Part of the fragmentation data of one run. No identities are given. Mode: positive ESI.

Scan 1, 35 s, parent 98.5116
strong (>30%): 87.004 96.009
medium (5-30%): 78.002 80.048 84.001 88.006 95.017
weak (<5%): 96.117

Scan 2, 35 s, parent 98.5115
strong (>30%): 87.003 96.010
medium (5-30%): 81.936 87.067 87.088 90.947 91.041

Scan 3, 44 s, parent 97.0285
strong (>30%): 86.065 87.001 94.995 97.029

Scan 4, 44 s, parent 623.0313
strong (>30%): 212.915 243.939 244.926 245.936 246.923 247.933 248.917 287.947 290.928 393.974 455.988 475.992 539.999 558.016 623.037
medium (5-30%): 185.951 285.950 289.941 331.956 351.961 413.977 477.984

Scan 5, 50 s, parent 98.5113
strong (>30%): 87.003 96.009
medium (5-30%): 77.995 97.009

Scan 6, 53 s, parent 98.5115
strong (>30%): 87.004 96.009
medium (5-30%): 77.999 87.076 92.912 95.012 95.030
weak (<5%): 90.946

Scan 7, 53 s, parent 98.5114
strong (>30%): 87.004 96.010
medium (5-30%): 86.971 88.022
weak (<5%): 87.063

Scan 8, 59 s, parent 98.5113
strong (>30%): 87.004 96.007
medium (5-30%): 88.022 90.938 95.009
weak (<5%): 81.932

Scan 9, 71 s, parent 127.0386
strong (>30%): 127.039
medium (5-30%): 82.064 84.080 84.957 102.944 102.968 103.972 105.008 108.041 109.028 110.064
weak (<5%): 120.980

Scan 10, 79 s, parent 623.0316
strong (>30%): 243.939 245.937 246.921 247.932 287.948 540.002 623.031
medium (5-30%): 149.950 212.912 244.927 248.917 269.934 288.934 289.941 290.926 349.969 351.958 393.973 413.980 475.996 477.993 558.022

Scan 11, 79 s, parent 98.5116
strong (>30%): 96.008
medium (5-30%): 83.049 87.002 96.105 97.009

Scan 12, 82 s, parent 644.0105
strong (>30%): 644.011
medium (5-30%): 140.030 187.002 202.979 252.835 254.954 283.824 328.996 344.883 392.831 393.110 408.844 412.309 420.927 430.015 433.398 461.855 470.006 478.819 482.791 514.337 622.023

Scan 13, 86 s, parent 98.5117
strong (>30%): 87.003 96.009
medium (5-30%): 81.961 88.022 97.011

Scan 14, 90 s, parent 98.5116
strong (>30%): 87.003 96.009
medium (5-30%): 87.096 95.923 96.134

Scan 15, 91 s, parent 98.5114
strong (>30%): 87.004 96.007
medium (5-30%): 80.012

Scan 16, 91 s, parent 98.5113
strong (>30%): 87.003 96.009
medium (5-30%): 90.949
weak (<5%): 96.996

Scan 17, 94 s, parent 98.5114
strong (>30%): 87.004 96.009
medium (5-30%): 86.984 90.948

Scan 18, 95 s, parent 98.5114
strong (>30%): 87.003 96.007
medium (5-30%): 83.047 95.011
weak (<5%): 85.999

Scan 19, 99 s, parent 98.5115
strong (>30%): 96.010
medium (5-30%): 77.001 86.006 86.999 95.011 97.000

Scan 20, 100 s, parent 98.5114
strong (>30%): 87.004 96.008
weak (<5%): 77.996 83.048 89.941

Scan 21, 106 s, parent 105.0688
strong (>30%): 105.069
medium (5-30%): 77.031 79.053 95.049

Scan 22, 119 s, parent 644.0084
strong (>30%): 644.012
medium (5-30%): 167.117 168.024 219.108 277.011 284.890 285.062 285.359 327.929 334.805 350.170 367.769 396.868 428.324 437.807 479.353 482.866 485.801 518.874 527.664 543.884 555.013

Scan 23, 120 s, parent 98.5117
strong (>30%): 87.004 96.008
medium (5-30%): 86.007 90.949 97.010

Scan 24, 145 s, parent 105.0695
strong (>30%): 103.054 105.072

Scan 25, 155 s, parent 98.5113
strong (>30%): 87.003 96.008
medium (5-30%): 77.999 86.989 88.003 92.941
weak (<5%): 87.051

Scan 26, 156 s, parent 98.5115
strong (>30%): 87.003 96.009
medium (5-30%): 86.008 88.953 95.010 97.009
weak (<5%): 90.992

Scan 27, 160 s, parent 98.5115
strong (>30%): 87.003 96.008
medium (5-30%): 90.948

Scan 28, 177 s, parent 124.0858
strong (>30%): 124.084
medium (5-30%): 79.052 84.043 96.053 99.947 106.071 110.979 115.950 116.968

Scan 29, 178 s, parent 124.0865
strong (>30%): 124.086
medium (5-30%): 83.059 84.044 84.953 106.070
weak (<5%): 102.027 105.931 108.044

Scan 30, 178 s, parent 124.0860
strong (>30%): 124.087
medium (5-30%): 78.035 79.052 83.061 94.032 102.970 106.063 110.068 118.013 121.048

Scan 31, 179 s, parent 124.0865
strong (>30%): 124.086
medium (5-30%): 79.054 84.044 84.959 101.008 106.072
weak (<5%): 82.026 90.947 97.990 115.940 115.961

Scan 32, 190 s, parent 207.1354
strong (>30%): 207.135
medium (5-30%): 84.958 98.976 125.985 136.022 138.995 147.941 156.086 164.058 165.112

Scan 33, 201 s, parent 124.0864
strong (>30%): 124.089
medium (5-30%): 80.051 83.058 84.959 89.938 98.060

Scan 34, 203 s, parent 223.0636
strong (>30%): 159.971 190.997 196.973 203.979 209.010 210.954 223.061
medium (5-30%): 151.017 158.968 169.030 177.980 180.066 180.954 194.989 197.977 207.032 218.885

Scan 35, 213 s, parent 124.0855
strong (>30%): 124.086
medium (5-30%): 82.999 83.059 96.046 96.081 97.029 99.943 113.964
weak (<5%): 115.965

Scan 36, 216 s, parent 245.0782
strong (>30%): 245.079
medium (5-30%): 74.971 116.003 120.079 124.090 154.062 181.157 183.066 188.036 199.057 212.028 238.907
weak (<5%): 127.037 163.905 165.899

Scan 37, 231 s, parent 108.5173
strong (>30%): 87.002 96.009
medium (5-30%): 82.994 95.012 96.033 97.029 98.007 99.007 105.013
weak (<5%): 105.057

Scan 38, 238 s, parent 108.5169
strong (>30%): 87.003 96.008
medium (5-30%): 78.003 86.008 97.017 100.059

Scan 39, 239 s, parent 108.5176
strong (>30%): 87.004 96.010
medium (5-30%): 95.012 97.027 98.942 105.014 106.034

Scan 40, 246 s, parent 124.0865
strong (>30%): 124.085
medium (5-30%): 81.034 83.060 84.962 106.073
weak (<5%): 109.029 113.963 117.957 117.977

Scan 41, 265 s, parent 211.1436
strong (>30%): 211.147
medium (5-30%): 86.093 110.060 138.125 140.071 145.015 151.054 154.070 155.073 169.076 170.978 194.117 196.230 196.919 205.926
weak (<5%): 150.068 167.793

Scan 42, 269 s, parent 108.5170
strong (>30%): 87.003 96.009
medium (5-30%): 85.006 95.011 95.989 97.013 97.029 105.016 106.038

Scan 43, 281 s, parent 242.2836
strong (>30%): 242.286
medium (5-30%): 85.106 96.064 133.981 135.007 142.950 155.169 162.010 176.901 177.970 184.070 185.136 188.142 221.003 225.128 227.907 232.928

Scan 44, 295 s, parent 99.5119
strong (>30%): 80.973 88.024 96.007 97.008
medium (5-30%): 87.000 88.005

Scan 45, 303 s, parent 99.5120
strong (>30%): 87.003 96.010 97.009
medium (5-30%): 80.973 88.002

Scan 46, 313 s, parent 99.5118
strong (>30%): 88.023 97.009
medium (5-30%): 74.937 78.997 79.999 87.007 87.019 88.001 96.008 97.032

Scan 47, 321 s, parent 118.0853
strong (>30%): 118.084
medium (5-30%): 76.933 94.943
weak (<5%): 77.944 78.920 85.058 96.014 114.978

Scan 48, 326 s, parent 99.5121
strong (>30%): 97.008
medium (5-30%): 87.009 88.024 96.013 97.031 97.124 97.990

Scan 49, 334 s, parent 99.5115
strong (>30%): 88.004 97.008
medium (5-30%): 88.022 89.004 90.953 91.028 98.009

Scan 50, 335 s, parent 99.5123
strong (>30%): 97.007
medium (5-30%): 88.006 97.081 97.112 98.006

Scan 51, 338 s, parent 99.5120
strong (>30%): 97.010 98.009
medium (5-30%): 79.996 84.989 88.003 88.023 89.002 97.079 97.111

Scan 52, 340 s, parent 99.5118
strong (>30%): 97.009
medium (5-30%): 78.999 79.018 80.973 84.944 88.004 90.020 96.007
weak (<5%): 79.052

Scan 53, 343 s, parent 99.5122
strong (>30%): 97.009
medium (5-30%): 86.941 88.004 88.061 89.002 97.899

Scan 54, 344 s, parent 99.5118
strong (>30%): 97.010
medium (5-30%): 74.937 88.000 89.004 96.008 98.007

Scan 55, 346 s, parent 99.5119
strong (>30%): 97.008
medium (5-30%): 83.997 88.005 92.946 93.953 98.007

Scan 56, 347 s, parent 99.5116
strong (>30%): 97.007
medium (5-30%): 78.999 83.995 87.003 88.005 97.030 97.987 98.006

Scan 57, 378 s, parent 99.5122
strong (>30%): 97.010
medium (5-30%): 88.004 89.003 92.948

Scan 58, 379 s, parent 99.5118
strong (>30%): 88.003 97.009
medium (5-30%): 78.999 88.101 92.945

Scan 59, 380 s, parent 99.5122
strong (>30%): 97.009
medium (5-30%): 78.998 88.012 92.946

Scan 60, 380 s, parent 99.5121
strong (>30%): 97.009 97.029
medium (5-30%): 79.020 88.003 98.008

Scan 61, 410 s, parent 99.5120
strong (>30%): 97.008
medium (5-30%): 88.006 96.013 98.009

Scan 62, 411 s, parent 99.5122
strong (>30%): 97.009
medium (5-30%): 83.992 87.002 88.004 88.016 88.994 92.948 97.103 98.007

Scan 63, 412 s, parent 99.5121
strong (>30%): 97.009 98.008
medium (5-30%): 82.064 88.997
weak (<5%): 97.931

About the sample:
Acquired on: maXis 4G
Sample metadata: run type: blank
Study: AMG Bloom Attack
Repository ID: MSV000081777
